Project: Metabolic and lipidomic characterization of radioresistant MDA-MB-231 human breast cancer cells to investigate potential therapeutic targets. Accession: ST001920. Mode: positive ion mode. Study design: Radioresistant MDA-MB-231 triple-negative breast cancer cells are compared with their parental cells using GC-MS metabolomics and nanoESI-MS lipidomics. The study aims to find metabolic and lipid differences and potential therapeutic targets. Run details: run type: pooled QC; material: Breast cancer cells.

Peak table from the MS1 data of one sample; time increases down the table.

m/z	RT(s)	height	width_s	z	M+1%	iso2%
772.6	24	1.5e4	10	-	-	-
1045.2	24	1.5e4	6	-	-	-
1071.7	24	1.5e4	5	-	-	-
759.7	24	2.9e4	10	-	-	-
1008.7	24	2.3e4	5	-	-	-
824.2	24	2.2e4	1	-	-	-
822.3	24	2.2e4	2	-	-	-
641.1	24	2.1e4	2	-	-	-
1042.0	24	1.8e4	12	-	-	-
1054.6	24	1.8e4	3	1	59	-
1038.9	24	1.8e4	4	-	-	-
676.0	24	1.5e4	2	-	-	-
1042.3	24	1.5e4	2	-	-	-
783.5	24	1.9e4	4	-	-	-
595.7	24	1.9e4	7	-	-	-
1007.5	24	1.7e4	4	-	-	-
1034.1	24	1.6e4	7	-	-	-
1032.8	24	1.6e4	4	-	-	-
780.6	24	1.5e4	2	-	-	-
768.6	25	2.0e4	3	-	-	-
792.3	25	2.0e4	3	-	-	-
843.0	25	1.7e4	4	-	-	-
616.0	25	1.6e4	3	-	-	-
565.1	25	1.6e4	7	-	-	-
775.8	25	1.5e4	1	-	-	-
816.4	25	2.4e4	2	-	-	-
576.4	25	2.6e4	6	-	-	-
825.0	25	1.7e4	2	-	-	-
769.2	25	1.5e4	3	-	-	-
595.0	25	3.4e4	4	-	-	-
775.2	25	2.1e4	12	-	-	-
718.0	25	2.0e4	2	-	-	-
508.6	25	1.9e4	5	-	-	-
808.6	25	1.9e4	3	-	-	-
622.9	25	1.6e4	1	-	-	-
614.1	25	1.6e4	4	-	-	-
746.5	25	2.5e4	4	-	-	-
1072.7	25	1.5e4	3	-	-	-
785.0	25	3.1e4	6	-	-	-
733.4	25	2.8e4	6	-	-	-
592.9	25	2.7e4	5	-	-	-
703.5	25	2.4e4	4	1	71	-
611.5	25	1.9e4	4	-	-	-
795.1	25	1.5e4	3	-	-	-
822.8	25	2.1e4	15	1	79	-
593.7	25	1.8e4	1	-	-	-
809.6	26	2.4e4	3	-	-	-
986.2	26	1.8e4	9	-	-	-
596.8	26	1.5e4	2	-	-	-
609.3	26	2.4e4	5	-	-	-
797.6	26	1.6e4	10	-	-	-
615.9	26	1.5e4	7	-	-	-
630.7	26	1.5e4	8	-	-	-
772.6	26	1.7e4	3	-	-	-
592.1	26	1.6e4	5	-	-	-
632.5	26	1.6e4	3	-	-	-
561.1	26	1.5e4	5	-	-	-
721.4	26	1.9e4	2	-	-	-
799.4	26	1.6e4	2	-	-	-
776.0	26	1.6e4	8	-	-	-
762.4	26	2.8e4	5	-	-	-
816.0	26	2.0e4	3	-	-	-
704.4	26	2.0e4	14	-	-	-
1009.9	26	1.8e4	2	-	-	-
702.5	26	1.7e4	2	-	-	-
631.4	26	1.7e4	2	-	-	-
613.2	26	1.7e4	6	-	-	-
1014.5	26	2.0e4	3	-	-	-
1088.7	26	1.5e4	5	-	-	-
821.5	26	1.5e4	2	-	-	-
895.6	26	2.7e4	7	-	-	-
746.4	26	2.5e4	4	-	-	-
706.4	26	1.8e4	8	-	-	-
748.3	26	1.7e4	2	-	-	-
811.7	26	1.6e4	3	-	-	-
563.2	26	2.9e4	1	-	-	-
832.5	26	2.3e4	5	-	-	-
824.9	26	1.8e4	16	-	-	-
704.2	26	1.6e4	1	-	-	-
896.6	27	2.2e4	3	-	-	-
617.0	27	1.6e4	2	-	-	-
1168.2	27	1.9e4	2	-	-	-
1039.1	27	1.7e4	5	-	-	-
748.6	27	1.7e4	5	-	-	-
616.8	27	1.6e4	8	-	-	-
591.4	27	1.5e4	3	-	-	-
841.3	27	1.5e4	2	-	-	-
576.2	27	2.0e4	11	-	-	-
806.3	27	1.9e4	6	-	-	-
532.4	27	1.8e4	1	-	-	-
812.8	27	1.6e4	1	-	-	-
815.1	27	2.1e4	2	-	-	-
792.3	27	2.0e4	6	-	-	-
985.0	27	1.9e4	3	1	77	-
596.0	27	1.8e4	4	-	-	-
614.0	27	1.7e4	7	-	-	-
1072.1	27	1.7e4	2	1	63	-
1025.0	27	1.5e4	2	-	-	-
818.2	27	3.1e4	2	-	-	-
814.5	27	2.2e4	9	-	-	-
794.3	27	2.0e4	9	-	-	-
790.3	27	1.9e4	3	-	-	-
734.7	27	1.9e4	2	-	-	-
627.6	27	1.8e4	5	-	-	-
747.2	27	1.7e4	2	-	-	-
836.3	27	1.6e4	6	-	-	-
590.8	27	1.6e4	4	-	-	-
791.2	27	1.6e4	3	-	-	-
784.3	28	2.8e4	3	-	-	-
821.1	28	2.7e4	8	-	-	-
1077.5	28	1.8e4	2	-	-	-
746.6	28	3.0e4	1	-	-	-
814.3	28	2.2e4	3	-	-	-
796.6	28	2.2e4	9	-	-	-
834.3	28	1.9e4	4	-	-	-
1038.6	28	1.8e4	10	1	78	-
1096.4	28	1.7e4	1	1	63	-
1045.7	28	1.6e4	1	-	-	-
565.1	28	1.6e4	8	-	-	-
533.1	28	1.5e4	4	-	-	-
610.0	28	3.3e4	6	-	-	-
810.5	28	2.7e4	3	1	73	-
816.1	28	2.4e4	3	1	83	-
822.6	28	2.1e4	9	-	-	-
626.3	28	1.8e4	8	-	-	-
1059.8	28	1.6e4	1	-	-	-
585.0	28	2.4e4	8	-	-	-
718.6	28	2.4e4	2	-	-	-
1087.0	28	2.0e4	2	-	-	-
831.1	28	1.7e4	4	-	-	-
797.9	28	1.6e4	2	-	-	-
641.1	28	1.6e4	7	-	-	-
685.0	28	1.5e4	5	-	-	-
828.2	28	1.5e4	4	-	-	-
703.3	28	2.3e4	8	-	-	-
798.4	28	2.0e4	5	-	-	-
1072.0	28	1.7e4	5	1	67	-
850.4	28	1.5e4	1	-	-	-
617.3	28	1.5e4	2	-	-	-
1071.6	28	1.5e4	6	1	76	-
608.8	28	3.0e4	10	-	-	-
523.2	28	1.8e4	3	-	-	-
718.4	28	2.5e4	6	-	-	-
798.9	28	2.3e4	12	-	-	-
805.1	28	2.3e4	7	1	66	-
611.4	28	2.1e4	1	-	-	-
783.5	28	2.0e4	4	-	-	-
622.8	28	1.9e4	2	-	-	-
772.5	28	1.7e4	7	-	-	-
831.9	28	1.7e4	6	-	-	-
770.6	28	1.7e4	3	-	-	-
835.2	28	1.6e4	9	-	-	-
810.1	28	1.6e4	2	-	-	-
825.3	28	1.5e4	3	-	-	-
1041.1	28	1.5e4	2	1	89	-
784.5	28	3.4e4	8	-	-	-
1037.6	28	2.2e4	9	-	-	-
625.0	28	2.0e4	13	-	-	-
1036.3	28	2.0e4	7	1	100	-
895.0	28	1.9e4	9	-	-	-
1041.4	28	1.8e4	2	1	74	-
730.5	28	1.8e4	4	-	-	-
1043.3	28	1.6e4	7	1	90	-
744.4	28	1.6e4	4	-	-	-
849.2	28	1.6e4	2	-	-	-
1087.4	28	1.6e4	1	-	-	-
676.0	28	1.5e4	5	-	-	-
758.6	29	3.1e4	3	-	-	-
808.5	29	2.6e4	5	-	-	-
768.4	29	2.4e4	4	-	-	-
810.4	29	2.1e4	4	-	-	-
686.1	29	2.0e4	6	-	-	-
593.2	29	2.0e4	7	-	-	-
824.8	29	1.8e4	5	-	-	-
792.2	29	1.7e4	2	-	-	-
821.9	29	1.7e4	6	-	-	-
1111.0	29	1.6e4	1	-	-	-
823.0	29	2.2e4	7	1	81	-
1168.1	29	2.1e4	7	1	91	-
834.6	29	1.7e4	8	-	-	-
508.4	29	1.6e4	2	-	-	-
641.4	29	1.5e4	3	-	-	-
780.4	29	1.5e4	2	-	-	-
762.6	29	2.8e4	5	-	-	-
719.7	29	1.9e4	1	-	-	-
523.0	29	1.8e4	17	-	-	-
531.8	29	1.7e4	2	-	-	-
622.5	29	1.7e4	7	-	-	-
783.9	29	1.7e4	2	-	-	-
718.1	29	1.7e4	2	-	-	-
563.1	29	3.4e4	4	-	-	-
758.0	29	2.4e4	3	-	-	-
593.0	29	2.4e4	13	-	-	-
748.4	29	2.1e4	3	-	-	-
564.2	29	2.0e4	11	-	-	-
504.5	29	1.8e4	5	-	-	-
894.5	29	1.6e4	6	-	-	-
985.8	29	1.5e4	2	-	-	-
840.9	29	1.5e4	5	1	65	-
686.7	29	1.5e4	4	-	-	-
834.3	29	2.3e4	3	-	-	-
508.7	29	1.9e4	7	-	-	-
537.1	29	1.8e4	9	-	-	-
685.8	29	1.7e4	3	-	-	-
616.7	29	1.6e4	10	-	-	-
630.8	29	1.5e4	7	-	-	-
1015.4	29	1.5e4	2	-	-	-
777.1	29	1.5e4	1	-	-	-
1055.4	29	2.3e4	2	-	-	-
821.2	29	2.2e4	4	-	-	-
626.4	29	2.0e4	14	-	-	-
769.4	29	1.9e4	7	1	70	-
532.1	29	2.9e4	6	-	-	-
985.2	29	2.4e4	6	-	-	-
579.0	29	1.9e4	1	-	-	-
811.5	29	1.8e4	6	-	-	-
676.7	29	1.5e4	2	-	-	-
735.6	29	1.5e4	4	-	-	-
793.1	30	1.9e4	10	-	-	-
1038.5	30	1.8e4	4	-	-	-
810.8	30	1.7e4	2	-	-	-
606.8	30	1.6e4	7	-	-	-
608.9	30	2.4e4	2	-	-	-
747.5	30	2.1e4	3	-	-	-
792.4	30	2.0e4	4	-	-	-
504.6	30	1.8e4	4	-	-	-
615.2	30	1.6e4	2	-	-	-
843.0	30	1.6e4	2	-	-	-
799.0	30	1.9e4	4	-	-	-
1014.4	30	2.7e4	2	-	-	-
814.8	30	2.2e4	7	-	-	-
1035.2	30	2.1e4	5	-	-	-
806.3	30	1.8e4	6	-	-	-
768.7	30	1.5e4	1	-	-	-
563.4	30	3.0e4	2	-	-	-
610.1	30	2.9e4	7	-	-	-
683.9	30	1.9e4	2	-	-	-
531.7	30	1.7e4	2	-	-	-
784.2	30	3.0e4	4	-	-	-
1071.5	30	1.6e4	6	-	-	-
827.2	30	1.5e4	9	-	-	-
783.1	30	1.5e4	3	-	-	-
820.9	30	2.4e4	7	-	-	-
626.7	30	1.9e4	2	-	-	-
896.6	30	1.9e4	3	-	-	-
744.5	30	1.7e4	5	1	63	-
596.8	30	1.6e4	2	-	-	-
1039.9	30	1.6e4	4	-	-	-
1043.7	30	1.5e4	3	1	87	-
817.9	30	2.7e4	2	-	-	-
747.5	30	2.0e4	5	-	-	-
810.3	30	2.0e4	8	-	-	-
1085.5	30	1.9e4	1	-	-	-
809.2	30	1.7e4	6	-	-	-
806.0	30	1.7e4	1	-	-	-
592.1	30	1.6e4	6	-	-	-
578.9	30	2.8e4	6	-	-	-
1009.0	30	2.6e4	2	-	-	-
564.1	30	2.4e4	9	-	-	-
718.6	30	2.3e4	2	-	-	-
799.7	30	2.2e4	6	-	-	-
833.7	30	2.0e4	6	-	-	-
834.6	30	1.8e4	4	-	-	-
703.7	30	1.5e4	2	-	-	-
775.3	31	1.9e4	11	-	-	-
687.1	31	1.7e4	2	-	-	-
809.8	31	1.7e4	6	-	-	-
795.7	31	1.6e4	15	-	-	-
828.3	31	1.6e4	12	1	67	-
780.4	31	1.6e4	5	-	-	-
1072.4	31	1.6e4	1	-	-	-
831.1	31	1.5e4	12	-	-	-
594.7	31	3.4e4	9	-	-	-
734.7	31	3.2e4	2	-	-	-
1083.7	31	2.0e4	3	-	-	-
792.3	31	1.7e4	3	-	-	-
832.8	31	2.6e4	9	-	-	-
706.4	31	2.3e4	2	-	-	-
774.5	31	2.1e4	13	-	-	-
1086.7	31	1.7e4	3	-	-	-
778.5	31	1.6e4	2	-	-	-
766.3	31	1.5e4	4	-	-	-
625.8	31	1.5e4	9	-	-	-
754.4	31	1.5e4	7	-	-	-
768.4	31	2.5e4	6	-	-	-
704.5	31	2.0e4	7	1	61	-
783.5	31	2.0e4	6	-	-	-
632.8	31	1.7e4	10	-	-	-
830.5	31	1.6e4	1	-	-	-
1168.7	31	1.6e4	2	-	-	-
752.5	31	1.5e4	1	-	-	-
617.1	31	1.5e4	1	-	-	-
686.7	31	1.5e4	3	-	-	-
1043.2	31	1.5e4	11	-	-	-
576.6	31	2.7e4	9	-	-	-
1020.4	31	1.6e4	4	-	-	-
1072.9	31	1.5e4	2	-	-	-
614.2	31	1.5e4	2	-	-	-
706.6	31	1.8e4	3	-	-	-
1059.6	31	1.7e4	3	-	-	-
719.8	31	1.5e4	2	-	-	-
746.1	31	2.4e4	2	-	-	-
610.4	31	2.3e4	1	-	-	-
578.3	31	2.3e4	2	-	-	-
579.4	31	2.3e4	10	-	-	-
1034.3	31	1.7e4	6	-	-	-
776.4	31	1.7e4	2	-	-	-
585.4	31	1.6e4	2	-	-	-
718.4	31	2.3e4	8	-	-	-
585.0	31	2.2e4	7	-	-	-
896.7	31	2.0e4	3	-	-	-
641.1	31	1.9e4	8	-	-	-
598.9	31	1.8e4	7	-	-	-
1033.7	31	1.8e4	5	-	-	-
769.5	31	1.6e4	4	-	-	-
606.9	31	1.5e4	7	-	-	-
808.5	32	2.5e4	3	-	-	-
821.6	32	1.7e4	6	-	-	-
622.6	32	1.5e4	2	-	-	-
1008.5	32	1.5e4	1	-	-	-
807.4	32	1.5e4	1	-	-	-
1080.4	32	1.5e4	4	-	-	-
985.2	32	2.8e4	2	-	-	-
823.0	32	2.2e4	4	-	-	-
577.5	32	1.9e4	9	-	-	-
747.5	32	1.8e4	6	-	-	-
1169.4	32	1.8e4	7	1	71	-
768.5	32	1.7e4	1	-	-	-
812.2	32	1.6e4	8	-	-	-
815.5	32	2.0e4	7	-	-	-
835.4	32	1.6e4	3	1	75	-
1039.8	32	1.5e4	1	-	-	-
579.0	32	3.0e4	1	-	-	-
578.6	32	2.8e4	13	-	-	-
609.3	32	2.2e4	5	-	-	-
748.3	32	2.0e4	3	1	54	-
798.0	32	1.9e4	2	-	-	-
762.8	32	1.8e4	2	-	-	-
718.8	32	1.5e4	1	-	-	-
1035.4	32	1.9e4	5	-	-	-
719.9	32	1.8e4	2	-	-	-
687.6	32	1.6e4	4	-	-	-
686.2	32	1.6e4	5	-	-	-
1038.2	32	1.5e4	6	-	-	-
734.5	32	2.8e4	5	-	-	-
796.3	32	2.0e4	18	-	-	-
610.6	32	3.3e4	14	-	-	-
592.6	32	2.5e4	6	-	-	-
578.1	32	2.3e4	3	-	-	-
617.1	32	1.7e4	4	-	-	-
703.5	32	1.7e4	8	-	-	-
522.1	32	1.5e4	2	-	-	-
762.5	32	3.4e4	8	-	-	-
832.7	32	2.2e4	10	-	-	-
816.4	32	2.1e4	2	-	-	-
642.0	32	1.8e4	4	-	-	-
643.0	32	1.7e4	3	-	-	-
616.0	32	1.6e4	1	-	-	-
826.1	32	1.6e4	5	-	-	-
958.8	32	1.5e4	1	-	-	-
843.1	32	1.5e4	4	-	-	-
1014.2	33	2.4e4	2	1	66	-
777.2	33	1.8e4	4	-	-	-
796.0	33	1.6e4	8	-	-	-
840.5	33	1.5e4	3	-	-	-
895.4	33	3.3e4	2	-	-	-
595.1	33	3.3e4	2	-	-	-
817.2	33	2.9e4	7	-	-	-
592.9	33	2.7e4	9	-	-	-
808.6	33	2.1e4	7	1	56	-
1041.9	33	1.7e4	7	-	-	-
757.6	33	1.6e4	2	-	-	-
836.7	33	1.6e4	1	-	-	-
1072.7	33	1.6e4	1	-	-	-
897.1	33	1.5e4	2	-	-	-
598.5	33	1.5e4	6	-	-	-
533.1	33	1.5e4	4	-	-	-
811.2	33	2.1e4	8	-	-	-
631.0	33	2.0e4	2	-	-	-
808.9	33	1.9e4	2	1	64	-
623.2	33	1.8e4	10	-	-	-
987.4	33	1.7e4	2	-	-	-
706.3	33	1.6e4	2	-	-	-
480.6	33	1.6e4	8	-	-	-
680.1	33	1.6e4	7	1	65	-
1019.8	33	1.6e4	6	-	-	-
766.4	33	1.5e4	4	-	-	-
1039.7	33	1.5e4	7	-	-	-
632.3	33	1.5e4	2	-	-	-
785.5	33	3.4e4	18	-	-	-
758.8	33	3.1e4	1	-	-	-
507.2	33	2.7e4	1	-	-	-
822.5	33	2.3e4	3	-	-	-
782.8	33	2.3e4	2	-	-	-
627.1	33	2.3e4	8	-	-	-
798.3	33	2.2e4	9	-	-	-
808.2	33	2.0e4	2	-	-	-
1168.3	33	2.0e4	10	-	-	-
823.9	33	1.8e4	6	-	-	-
640.9	33	1.6e4	4	-	-	-
